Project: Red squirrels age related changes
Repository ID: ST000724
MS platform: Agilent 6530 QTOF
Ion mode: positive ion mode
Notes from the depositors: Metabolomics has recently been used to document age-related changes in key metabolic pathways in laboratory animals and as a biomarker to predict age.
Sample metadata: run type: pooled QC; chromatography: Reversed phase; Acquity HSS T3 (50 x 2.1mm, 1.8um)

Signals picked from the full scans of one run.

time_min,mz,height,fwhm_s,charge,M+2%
0.75,252.968,5.8e3,4,-,-
0.75,176.098,5.6e3,4,-,-
0.75,160.092,5.4e3,7,-,-
0.75,643.031,5.3e3,3,1,-
0.75,901.006,4.3e3,2,-,-
0.75,879.024,3.4e3,3,-,-
0.75,708.979,3.3e3,3,-,-
0.75,310.111,2.7e3,4,-,-
0.75,494.968,2.7e3,4,-,-
0.75,466.982,2.4e3,3,-,-
0.75,407.039,3.5e3,2,-,-
0.75,570.957,2.6e3,3,-,-
0.76,356.945,2.8e3,4,-,-
0.76,114.064,2.5e3,16,-,-
0.77,257.142,2.4e3,5,-,-
0.79,315.077,3.2e3,12,-,-
0.79,236.149,2.6e3,8,-,-
0.80,258.114,3.5e3,7,-,-
0.80,157.042,3.6e3,4,-,-
0.80,236.146,2.6e3,7,-,-
0.80,254.111,2.5e3,3,-,-
0.81,141.956,3.9e3,9,-,-
0.81,125.985,3.0e3,6,-,-
0.82,147.075,1.1e4,19,-,-
0.83,160.129,1.1e4,5,1,-
0.85,132.079,8.0e3,5,-,-
0.85,135.004,1.5e4,7,-,-
0.85,286.121,1.5e4,3,1,-
0.85,308.105,3.6e3,4,-,-
0.85,146.043,2.6e3,2,-,-
0.85,173.043,2.5e3,5,-,-
0.86,219.021,3.8e3,13,-,-
0.87,142.940,4.8e3,13,-,-
0.87,164.922,3.9e3,7,-,-
0.87,160.031,3.5e3,4,-,-
0.88,164.919,3.3e3,11,-,-
0.88,169.044,3.1e3,3,-,-
0.88,296.067,2.5e3,6,-,-
0.89,295.066,1.5e4,12,1,-
0.89,55.055,1.2e4,6,-,-
0.90,144.102,1.1e4,6,-,-
0.90,254.119,9.9e3,6,-,-
0.90,219.097,8.0e3,5,-,-
0.90,155.040,4.4e3,7,-,-
0.90,217.068,6.2e3,9,-,-
0.90,289.212,2.6e3,6,1,-
0.92,132.084,6.0e3,4,-,-
0.92,190.994,3.6e3,7,-,-
0.93,84.045,9.7e3,5,-,-
0.93,189.125,5.4e3,6,-,-
0.93,245.077,4.4e3,7,-,-
0.93,186.109,3.2e3,2,-,-
0.93,76.040,2.5e3,6,-,-
0.94,139.050,1.3e4,5,-,-
0.94,267.060,6.2e3,5,-,-
0.94,189.123,5.4e3,4,-,-
0.94,74.024,4.8e3,6,-,-
0.94,245.078,4.6e3,4,-,-
0.96,175.003,1.1e4,11,-,-
0.96,233.983,6.7e3,11,-,-
0.96,266.124,6.4e3,7,-,-
0.96,158.117,5.1e3,7,-,-
0.96,173.043,3.8e3,7,-,-
0.96,142.086,3.6e3,5,-,-
0.96,113.033,2.8e3,10,-,-
0.97,205.032,1.1e4,11,-,-
0.97,168.094,2.4e3,2,-,-
0.98,184.084,5.1e3,4,-,-
0.98,56.050,4.9e3,7,-,-
0.98,123.045,4.6e3,5,-,-
0.98,113.029,2.8e3,10,-,-
0.99,166.060,7.9e3,7,-,-
0.99,172.041,7.5e3,11,-,-
0.99,91.040,4.5e3,11,-,-
0.99,63.045,2.6e3,6,-,-
1.00,305.207,1.1e4,4,1,-
1.00,229.153,5.0e3,6,-,-
1.00,110.013,4.3e3,13,-,-
1.00,102.056,3.7e3,8,-,-
1.00,185.985,3.0e3,12,-,-
1.00,262.129,2.9e3,10,-,-
1.00,286.097,6.4e3,4,-,-
1.00,231.097,6.1e3,5,-,-
1.00,65.006,4.0e3,5,-,-
1.00,143.065,2.4e3,8,-,-
1.02,119.017,9.3e3,6,1,-
1.02,95.011,5.0e3,8,-,-
1.02,233.010,3.3e3,6,-,-
1.02,335.978,3.2e3,6,-,-
1.02,73.029,2.7e3,7,-,-
1.03,161.010,4.1e3,4,-,-
1.03,124.040,3.8e3,7,-,-
1.04,236.998,9.8e3,8,1,-
1.04,157.014,6.8e3,4,-,-
1.04,210.061,6.2e3,6,-,-
1.04,280.139,5.3e3,7,1,-
1.04,230.989,4.6e3,4,-,-
1.04,193.033,3.9e3,7,-,-
1.04,168.098,3.2e3,6,-,-
1.04,407.042,3.1e3,4,-,-
1.04,307.030,3.0e3,6,-,-
1.04,160.023,2.5e3,2,-,-
1.05,175.022,1.3e4,3,-,-
1.05,139.004,1.1e4,5,-,-
1.05,116.106,4.6e3,8,-,-
1.05,429.026,3.5e3,4,-,-
1.05,58.066,3.4e3,6,-,-
1.05,409.020,3.0e3,5,-,-
1.05,438.981,2.9e3,4,-,-
1.05,147.031,9.9e3,5,-,-
1.05,128.107,9.1e3,10,-,-
1.05,111.008,3.6e3,5,-,-
1.05,437.974,2.6e3,5,-,-
1.05,136.508,2.5e3,5,-,-
1.06,130.120,6.9e3,7,-,-
1.09,132.076,5.5e3,18,-,-
1.09,156.072,2.8e3,19,-,-
1.10,273.085,5.5e3,5,-,-
1.11,404.177,1.0e4,7,-,-
1.11,130.083,1.0e4,3,-,-
1.11,197.986,4.8e3,5,-,-
1.12,175.007,7.9e3,4,-,-
1.13,143.033,4.6e3,14,-,-
1.14,202.109,3.0e3,6,-,-
1.14,405.179,2.6e3,7,-,-
1.16,172.042,8.3e3,7,1,-
1.18,166.065,5.3e3,8,-,-
1.19,427.109,7.1e3,7,1,-
1.20,101.024,3.0e3,14,-,-
1.21,152.033,1.4e4,6,-,-
1.22,84.046,7.1e3,6,-,-
1.22,148.098,5.6e3,14,-,-
1.25,290.135,4.1e3,5,-,-
1.25,107.071,3.1e3,5,-,-
1.27,202.180,6.4e3,6,-,-
1.27,276.091,5.6e3,4,1,-
1.27,114.057,3.1e3,4,-,-
1.28,192.072,2.6e3,6,-,-
1.28,233.109,2.4e3,9,-,-
1.29,88.040,5.3e3,8,-,-
1.30,167.077,5.0e3,7,-,-
1.30,204.129,4.9e3,5,-,-
1.30,145.097,4.3e3,6,-,-
1.30,147.003,2.9e3,5,-,-
1.30,229.030,2.6e3,5,-,-
1.30,125.021,1.0e4,6,-,-
1.30,197.986,5.1e3,6,-,-
1.31,140.067,4.3e3,20,-,-
1.31,162.111,2.8e3,10,-,-
1.32,229.155,1.3e4,27,-,-
1.32,147.113,2.8e3,11,-,-
1.33,123.045,8.1e3,7,-,-
1.34,147.043,5.6e3,6,-,-
1.34,119.049,4.2e3,6,-,-
1.35,450.161,6.8e3,6,1,-
1.35,472.146,2.7e3,5,-,-
1.35,143.034,5.5e3,7,-,-
1.35,188.127,4.3e3,13,-,-
1.35,575.126,4.2e3,23,-,-
1.37,130.085,3.5e3,8,-,-
1.37,219.141,2.4e3,9,-,-
1.38,113.035,9.1e3,5,-,-
1.38,267.059,3.9e3,7,1,-
1.39,308.080,3.5e3,4,-,-
1.39,245.078,3.5e3,5,-,-
1.40,613.158,3.4e3,5,1,19
1.40,276.101,4.7e3,7,-,-
1.40,221.092,2.9e3,10,-,-
1.41,160.129,2.4e3,6,-,-
1.44,127.037,7.7e3,9,-,-
1.45,189.008,2.5e3,12,-,-
1.45,200.001,2.7e3,13,-,-
1.47,144.101,5.9e3,17,1,-
1.49,69.070,6.4e3,11,1,-
1.50,147.076,6.2e3,9,-,-
1.52,408.150,2.7e3,17,-,-
1.53,247.050,2.6e3,10,-,-
1.54,307.045,1.2e4,9,-,-
1.54,432.233,2.8e3,11,1,-
1.55,142.943,2.6e3,3,-,-
1.59,189.074,2.4e3,10,-,-
1.60,340.196,5.7e3,7,1,-
1.62,143.031,2.4e3,10,-,-
1.64,278.125,3.6e3,5,-,-
1.64,164.074,2.6e3,17,-,-
1.68,210.080,2.5e3,7,-,-
1.70,194.117,3.2e3,51,-,-
1.71,105.529,3.4e3,7,-,-
1.71,232.066,3.2e3,3,-,-
1.71,183.065,2.6e3,5,-,-
1.71,215.026,2.4e3,6,-,-
1.72,222.082,4.0e3,4,-,-
1.72,130.074,3.4e3,8,-,-
1.73,203.067,3.2e3,4,-,-
1.73,126.043,2.5e3,7,-,-
1.74,147.076,2.4e3,35,-,-
1.76,296.197,7.1e3,6,1,-
1.80,186.112,1.0e4,8,1,-
1.80,177.102,1.3e4,8,-,-
1.80,499.164,3.2e3,10,1,-
1.81,231.084,1.2e4,7,1,-
1.82,293.244,4.9e3,11,-,-
1.83,221.092,6.2e3,9,-,-
1.83,203.076,4.8e3,7,-,-
1.84,175.048,1.1e4,13,-,-
1.84,136.044,5.0e3,11,-,-
1.84,115.039,2.9e3,9,-,-
1.85,154.057,9.5e3,9,-,-
1.85,443.128,5.0e3,5,1,-
1.85,276.143,2.4e3,6,-,-
1.88,152.057,1.1e4,6,-,-
1.88,422.111,2.4e3,5,-,-
1.89,294.155,9.7e3,11,1,-
1.89,276.145,3.1e3,11,-,-
1.90,211.086,3.5e3,12,-,-
1.95,61.040,2.7e3,33,-,-
2.00,203.054,4.0e3,31,-,-
2.00,202.052,2.7e3,8,-,-
2.01,262.165,1.1e4,7,1,-
2.04,212.091,4.1e3,7,-,-
2.05,182.985,5.0e3,48,-,-
2.06,174.112,4.7e3,9,-,-
2.10,126.974,3.4e3,47,-,-
2.12,139.038,3.3e3,8,-,-
2.16,252.123,2.5e3,8,-,-
2.17,271.092,2.7e3,7,-,-
2.21,144.065,1.5e4,6,-,-
2.21,166.049,3.6e3,6,-,-
2.23,94.065,3.2e3,9,-,-
2.23,374.138,2.6e3,6,-,-
2.24,158.154,8.6e3,10,1,-
2.24,136.075,4.3e3,8,-,-
2.24,163.086,2.4e3,8,-,-
2.25,97.969,3.5e3,48,-,-
2.25,289.090,2.6e3,13,-,-
2.29,101.060,6.0e3,7,-,-
2.29,141.053,3.4e3,8,-,-
2.30,322.123,6.5e3,6,1,-
2.32,151.096,6.0e3,10,1,-
2.32,153.066,5.4e3,4,1,10
2.32,169.060,2.6e3,11,-,-
2.33,367.151,2.9e3,11,1,-
2.39,320.207,3.0e3,7,1,-
2.40,247.129,3.2e3,6,-,-
2.40,172.977,9.5e3,48,-,-
2.42,279.101,4.2e3,5,1,-
2.43,142.965,3.5e3,39,-,-
2.44,125.986,1.5e4,47,-,-
2.44,127.073,3.9e3,5,-,-
2.45,110.009,2.4e3,48,-,-
2.45,158.003,5.0e3,48,-,-
2.45,116.029,2.4e3,32,-,-
2.50,172.942,7.0e3,8,-,-
2.50,118.054,4.2e3,8,-,-
2.50,97.938,2.5e3,8,-,-
2.55,247.094,4.9e3,6,-,-
2.56,320.173,6.6e3,6,1,-
2.56,100.081,3.9e3,7,-,-
2.56,121.149,2.6e3,7,-,-
2.56,148.044,2.4e3,6,-,-
2.57,103.023,6.8e3,8,1,-
2.58,331.131,6.2e3,6,1,-
2.60,298.080,5.0e3,5,1,-
2.60,239.047,5.0e3,8,-,-
2.61,141.019,2.8e3,6,-,-
2.65,142.959,2.8e3,2,-,-
2.69,221.091,3.0e3,6,-,-
2.71,158.152,7.0e3,5,-,-
2.72,151.060,3.1e3,5,-,-
2.73,132.101,4.7e3,49,-,-
2.75,202.144,6.5e3,5,-,-
2.75,118.086,5.3e3,55,-,-
2.78,86.097,2.4e3,38,-,-
2.80,182.985,5.5e3,162,1,25
2.84,127.052,3.0e3,6,-,-
2.84,261.095,2.7e3,10,-,-
2.85,238.111,1.4e4,10,-,-
2.88,311.124,4.0e3,5,1,-
2.88,157.083,3.6e3,7,-,-
2.89,135.012,2.7e3,6,-,-
2.89,242.072,2.5e3,12,-,-
2.90,247.025,1.4e4,7,1,7
2.90,225.044,4.9e3,11,-,-
2.91,158.003,4.6e3,25,-,-
2.91,199.106,3.1e3,12,-,-
2.91,116.029,2.7e3,36,-,-
2.93,126.975,3.8e3,120,-,-
2.93,276.179,3.7e3,9,1,-
2.97,142.965,3.4e3,59,-,-
2.97,328.140,2.4e3,9,-,-
2.99,207.087,1.0e4,11,-,-
2.99,141.053,3.5e3,13,-,-
3.00,127.075,4.2e3,8,-,-
3.01,185.078,8.8e3,8,-,-
3.02,182.078,2.4e3,9,-,-
3.04,158.081,1.3e4,10,-,-
3.04,140.070,3.6e3,10,-,-
3.07,307.667,5.3e3,6,2,-
3.08,202.144,1.4e4,7,1,-
3.08,146.117,8.4e3,7,-,-
3.09,100.112,3.1e3,6,-,-
3.15,382.180,6.2e3,5,1,-
3.18,171.063,3.3e3,7,-,-
3.18,485.091,3.0e3,7,-,-
3.19,158.018,5.9e3,4,-,-
3.21,200.072,5.4e3,7,-,-
3.21,97.969,3.4e3,162,-,-
3.27,158.003,4.9e3,127,-,-
3.31,144.102,1.1e4,7,-,-
3.38,461.211,9.3e3,4,1,7
3.39,129.537,4.8e3,8,-,-
3.40,150.053,3.8e3,7,-,-
3.41,216.067,5.5e3,6,-,-
3.51,261.102,2.5e3,6,-,-
3.52,172.977,9.1e3,61,1,-
3.56,237.122,2.5e3,3,-,-
3.56,146.118,1.2e4,5,1,-
3.56,100.112,4.3e3,5,-,-
3.56,302.196,4.1e3,10,1,-
3.59,485.091,4.1e3,5,1,-
3.60,311.160,7.2e3,4,-,-
3.60,61.008,3.3e3,5,-,-
3.60,203.030,2.9e3,5,-,-
3.62,237.124,4.5e3,7,1,-
3.62,255.134,4.0e3,7,1,-
3.62,277.116,2.7e3,3,-,-
3.63,667.198,4.7e3,6,1,44
3.64,129.055,7.7e3,8,-,-
3.64,446.129,4.8e3,5,1,-
3.64,270.098,2.4e3,6,-,-
3.66,195.122,7.2e3,8,-,-
3.66,147.062,5.9e3,8,-,-
3.67,144.080,6.5e3,7,-,-
3.67,111.044,6.1e3,8,-,-
3.67,399.213,5.7e3,5,1,38
3.67,143.070,4.8e3,7,-,-
3.67,197.127,4.1e3,6,-,-
3.67,133.081,3.5e3,7,-,-
3.67,101.060,3.4e3,8,-,-
3.68,146.060,1.4e4,7,-,-
3.68,196.098,7.3e3,7,-,-
3.68,131.066,2.9e3,7,-,-
3.69,413.179,6.7e3,6,1,-
3.69,243.053,4.6e3,9,-,-
3.69,433.164,2.6e3,7,-,-
3.70,132.083,9.9e3,6,-,-
3.70,130.065,6.7e3,7,-,-
3.70,431.169,5.1e3,8,-,-
3.70,145.079,2.7e3,5,-,-
3.70,160.090,2.5e3,8,-,-
3.75,312.132,4.4e3,8,-,-
3.76,384.116,4.2e3,4,1,-
3.78,132.099,2.5e3,5,-,-
3.79,367.151,3.3e3,8,1,27
3.80,116.029,2.9e3,40,-,-
3.82,304.176,4.4e3,9,1,-
3.84,215.096,8.1e3,5,1,-
3.84,201.043,2.7e3,4,-,-
3.84,134.040,2.5e3,18,-,-
3.85,201.047,3.0e3,6,-,-
3.86,89.531,4.9e3,5,-,-
3.86,197.125,2.9e3,4,-,-
3.89,129.055,2.8e3,5,-,-
3.90,59.050,3.9e3,5,-,-
3.91,196.097,4.7e3,6,-,-
3.92,205.047,3.5e3,6,-,-
3.92,131.523,2.4e3,5,-,-
3.93,188.127,8.1e3,5,1,-
3.94,123.045,3.5e3,6,-,-
3.95,136.061,2.9e3,4,-,-
3.96,133.077,6.8e3,4,-,-
3.97,118.086,4.8e3,51,-,-
3.97,115.075,2.8e3,6,-,-
4.02,158.082,9.8e3,6,1,-
4.02,83.050,5.4e3,6,-,-
4.03,180.064,9.0e3,6,-,-
4.08,371.030,3.1e3,12,-,-
4.08,153.053,3.0e3,6,-,-
4.09,194.066,4.2e3,10,-,-
4.09,339.988,2.4e3,6,-,-
4.10,163.016,1.4e4,11,2,-
4.10,183.529,9.2e3,11,2,-
4.10,159.028,5.5e3,9,-,-
4.10,343.060,5.1e3,10,1,-
4.10,340.996,4.1e3,10,-,-
4.11,306.052,6.6e3,5,2,-
4.11,611.091,3.5e3,5,1,-
4.11,627.063,3.4e3,5,1,20
4.11,325.032,4.0e3,6,1,-
4.11,382.022,3.3e3,11,1,-
4.14,194.114,2.7e3,12,-,-
4.17,214.051,5.3e3,8,-,-
4.17,192.069,4.5e3,8,1,-
4.19,181.083,3.4e3,5,1,-
4.21,60.082,4.7e3,7,-,-
4.23,165.112,5.8e3,5,-,-
4.27,236.129,6.7e3,5,1,-
4.31,139.073,5.1e3,5,-,-
4.32,243.183,2.7e3,6,2,-
4.33,224.097,3.8e3,3,-,-
